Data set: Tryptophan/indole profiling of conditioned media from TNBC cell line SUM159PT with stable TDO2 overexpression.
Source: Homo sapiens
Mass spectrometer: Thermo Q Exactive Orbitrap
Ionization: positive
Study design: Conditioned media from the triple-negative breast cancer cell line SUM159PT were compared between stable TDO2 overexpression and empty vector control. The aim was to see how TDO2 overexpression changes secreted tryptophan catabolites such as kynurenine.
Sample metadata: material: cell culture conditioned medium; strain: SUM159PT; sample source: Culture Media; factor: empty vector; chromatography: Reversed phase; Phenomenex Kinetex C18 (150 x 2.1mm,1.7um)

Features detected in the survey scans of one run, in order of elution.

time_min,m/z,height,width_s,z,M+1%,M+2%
1.01,312.120,1.7e5,2,-,-,-
1.01,215.139,1.5e5,2,-,-,-
1.01,229.154,1.1e5,2,-,-,-
1.01,259.632,5.0e4,2,-,-,-
1.01,310.022,3.3e4,16,-,-,-
1.01,122.071,1.9e4,38,-,-,-
1.01,393.001,1.8e4,21,-,-,-
1.02,244.034,4.5e5,2,-,-,-
1.02,261.144,3.0e5,2,-,-,-
1.02,218.982,1.2e5,2,-,-,-
1.02,189.123,9.0e4,2,-,-,-
1.02,237.087,6.4e4,2,-,-,-
1.02,265.085,5.3e4,2,-,-,-
1.02,347.012,5.0e4,24,-,-,-
1.02,180.032,4.5e4,2,-,-,-
1.02,199.169,2.6e4,39,-,-,-
1.02,187.126,2.1e4,22,-,-,-
1.02,171.959,2.1e4,21,-,-,-
1.02,131.053,1.9e4,4,-,-,-
1.02,242.982,1.9e4,22,-,-,-
1.02,85.040,1.9e4,39,-,-,-
1.03,156.984,2.6e4,27,-,-,-
1.03,193.029,2.5e4,2,-,-,-
1.03,233.149,3.1e5,2,-,-,-
1.03,127.050,1.2e5,2,-,-,-
1.03,108.517,4.3e4,8,-,-,-
1.03,122.036,3.2e4,2,-,-,-
1.03,79.520,2.5e4,36,-,-,-
1.03,123.964,2.2e4,14,-,-,-
1.03,302.019,2.2e4,18,-,-,-
1.03,183.102,2.0e4,3,-,-,-
1.03,142.939,1.7e4,5,-,-,-
1.03,391.986,1.6e4,13,-,-,-
1.03,131.011,1.5e4,2,-,-,-
1.04,279.101,1.6e5,1,-,-,-
1.04,174.055,7.6e4,1,-,-,-
1.04,212.092,6.3e4,2,-,-,-
1.04,219.080,5.4e4,3,-,-,-
1.04,211.131,2.0e4,3,-,-,-
1.04,110.023,1.8e4,3,-,-,-
1.05,180.088,5.0e5,2,-,-,-
1.05,129.066,4.9e5,2,-,-,-
1.05,144.982,2.7e5,22,-,-,-
1.05,184.060,7.5e4,2,-,-,-
1.05,153.041,4.1e4,4,-,-,-
1.05,172.097,2.7e4,3,-,-,-
1.05,143.070,2.4e4,6,-,-,-
1.05,170.961,2.1e4,23,-,-,-
1.05,212.103,5.3e4,2,-,-,-
1.05,191.139,5.0e4,2,-,-,-
1.05,303.147,4.0e4,2,-,-,-
1.05,141.102,1.4e4,2,-,-,-
1.05,139.098,1.2e4,3,-,-,-
1.06,221.092,2.3e5,2,-,-,-
1.06,320.127,2.1e5,2,-,-,-
1.06,203.081,1.1e5,2,-,-,-
1.06,376.060,1.0e5,5,-,-,-
1.06,203.048,5.2e4,2,-,-,-
1.06,264.053,5.1e4,3,-,-,-
1.06,154.061,4.9e4,2,-,-,-
1.06,223.074,1.9e4,4,-,-,-
1.06,210.061,1.5e4,6,-,-,-
1.07,151.097,4.9e5,2,-,-,-
1.07,203.139,1.4e5,2,-,-,-
1.07,168.123,1.0e5,2,-,-,-
1.07,296.124,2.1e5,2,-,-,-
1.07,110.522,1.8e5,9,-,-,-
1.07,245.149,1.7e5,2,1,14,-
1.07,187.058,9.1e4,2,-,-,-
1.07,225.016,2.1e4,2,-,-,-
1.07,135.101,2.1e4,3,-,-,-
1.07,102.030,2.0e4,20,-,-,-
1.07,129.091,1.7e4,20,-,-,-
1.07,100.014,1.7e4,10,-,-,-
1.07,103.039,1.3e4,2,-,-,-
1.08,189.123,1.7e5,2,-,-,-
1.08,162.058,5.6e4,3,-,-,-
1.09,94.545,8.9e4,13,-,-,-
1.09,212.074,5.0e4,2,-,-,-
1.10,116.053,5.7e4,3,-,-,-
1.10,232.980,5.3e4,2,-,-,-
1.10,162.076,2.8e4,2,-,-,-
1.10,122.060,1.8e4,20,-,-,-
1.10,110.071,1.8e4,15,-,-,-
1.10,192.062,1.4e4,6,-,-,-
1.10,165.091,1.2e4,3,-,-,-
1.10,295.060,3.1e4,2,-,-,-
1.11,215.139,2.7e5,2,-,-,-
1.11,164.093,3.9e4,2,-,-,-
1.11,202.118,3.2e4,2,-,-,-
1.12,346.009,3.7e5,27,-,-,-
1.12,160.076,2.4e5,2,1,13,-
1.12,144.066,2.3e5,2,-,-,-
1.12,354.011,1.5e5,16,1,9,44
1.12,100.033,7.3e4,34,-,-,-
1.12,293.097,6.9e4,23,-,-,-
1.12,337.014,4.3e4,24,-,-,-
1.12,269.283,1.7e4,20,-,-,-
1.12,136.112,1.4e4,6,-,-,-
1.12,252.174,1.2e4,2,-,-,-
1.12,253.118,4.1e4,2,-,-,-
1.12,138.066,1.8e4,20,-,-,-
1.12,141.006,1.7e4,13,-,-,-
1.13,192.069,5.2e4,2,-,-,-
1.14,201.073,5.9e4,2,-,-,-
1.14,367.991,4.7e4,24,-,-,-
1.14,124.041,2.8e4,8,-,-,-
1.14,220.064,2.5e4,3,-,-,-
1.14,103.955,1.4e4,5,-,-,-
1.14,317.056,1.0e4,2,-,-,-
1.14,162.022,5.7e4,2,-,-,-
1.14,101.528,2.7e4,23,-,-,-
1.14,119.014,1.9e4,20,-,-,-
1.14,349.017,1.6e4,8,-,-,-
1.14,255.157,1.4e4,2,-,-,-
1.14,125.002,1.0e4,4,-,-,-
1.15,110.023,1.9e4,13,-,-,-
1.15,90.529,1.5e4,5,-,-,-
1.15,110.024,1.4e4,4,-,-,-
1.15,88.509,1.3e4,5,-,-,-
1.16,85.076,4.3e5,44,-,-,-
1.16,110.522,1.8e5,2,-,-,-
1.16,137.082,1.8e4,15,-,-,-
1.16,236.930,1.8e4,15,-,-,-
1.16,215.979,1.7e4,11,-,-,-
1.16,372.022,1.6e4,13,-,-,-
1.16,121.971,1.5e4,2,-,-,-
1.16,141.102,1.4e4,5,-,-,-
1.16,193.122,1.1e4,5,-,-,-
1.16,245.149,1.6e5,2,-,-,-
1.16,294.145,3.7e4,2,-,-,-
1.16,139.098,1.5e4,14,-,-,-
1.17,113.034,4.9e4,3,-,-,-
1.17,385.219,4.3e4,2,-,-,-
1.17,218.102,3.0e4,2,-,-,-
1.17,88.525,1.3e4,9,-,-,-
1.17,169.998,1.2e4,7,-,-,-
1.18,249.090,1.6e5,2,-,-,-
1.18,200.092,8.8e4,3,-,-,-
1.18,271.073,6.6e4,3,-,-,-
1.18,196.600,3.1e4,2,-,-,-
1.18,172.097,2.7e4,4,-,-,-
1.18,240.084,1.9e4,2,-,-,-
1.18,81.053,1.6e4,12,-,-,-
1.19,297.108,3.1e5,2,-,-,-
1.19,182.081,2.1e5,2,-,-,-
1.19,110.522,2.1e5,2,-,-,-
1.19,371.020,1.0e5,24,-,-,-
1.19,90.008,1.5e4,4,-,-,-
1.19,146.961,1.4e4,11,-,-,-
1.19,124.059,1.3e4,5,-,-,-
1.19,97.969,1.2e4,5,-,-,-
1.20,263.069,3.1e4,2,-,-,-
1.21,298.114,1.7e5,2,-,-,-
1.21,311.123,1.5e5,2,-,-,-
1.21,152.057,1.3e5,2,-,-,-
1.21,164.038,7.8e4,2,-,-,-
1.21,100.112,7.2e4,2,-,-,-
1.21,122.027,4.6e4,2,-,-,-
1.21,293.113,3.5e4,2,-,-,-
1.21,187.097,2.0e4,2,-,-,-
1.21,233.099,1.9e4,3,-,-,-
1.21,118.032,1.5e4,19,-,-,-
1.21,269.211,1.4e4,10,-,-,-
1.21,137.060,1.4e4,8,-,-,-
1.21,127.050,1.1e4,4,-,-,-
1.21,276.144,5.2e4,2,-,-,-
1.21,133.101,1.0e4,6,-,-,-
1.22,141.066,1.3e4,4,-,-,-
1.23,160.076,4.2e5,2,1,10,-
1.23,197.103,1.9e4,16,-,-,-
1.23,235.169,1.7e4,19,-,-,-
1.24,224.011,5.2e4,11,-,-,-
1.24,199.107,2.4e4,2,-,-,-
1.24,238.129,2.1e4,17,-,-,-
1.24,128.107,1.7e4,23,-,-,-
1.24,164.001,1.2e4,3,-,-,-
1.24,250.147,1.2e4,2,-,-,-
1.24,252.174,1.1e4,4,-,-,-
1.24,247.128,1.7e5,2,-,-,-
1.24,110.522,1.6e5,3,-,-,-
1.24,123.049,4.9e4,5,-,-,-
1.25,125.107,2.2e4,32,-,-,-
1.25,104.008,1.4e4,11,-,-,-
1.25,109.515,1.1e4,5,-,-,-
1.26,194.048,3.0e4,3,-,-,-
1.26,190.107,2.2e4,2,-,-,-
1.26,90.091,1.9e4,21,-,-,-
1.26,129.052,1.6e4,18,-,-,-
1.26,104.034,1.1e4,4,-,-,-
1.26,137.046,2.6e5,2,-,-,-
1.26,281.113,5.4e4,3,-,-,-
1.26,283.103,4.4e4,2,-,-,-
1.26,125.082,1.3e4,8,-,-,-
1.28,139.050,1.2e5,4,-,-,-
1.28,367.150,1.1e5,2,-,-,-
1.28,124.039,3.3e4,13,-,-,-
1.28,170.985,2.5e4,32,-,-,-
1.28,172.133,2.4e4,2,-,-,-
1.28,324.216,2.3e4,37,-,-,-
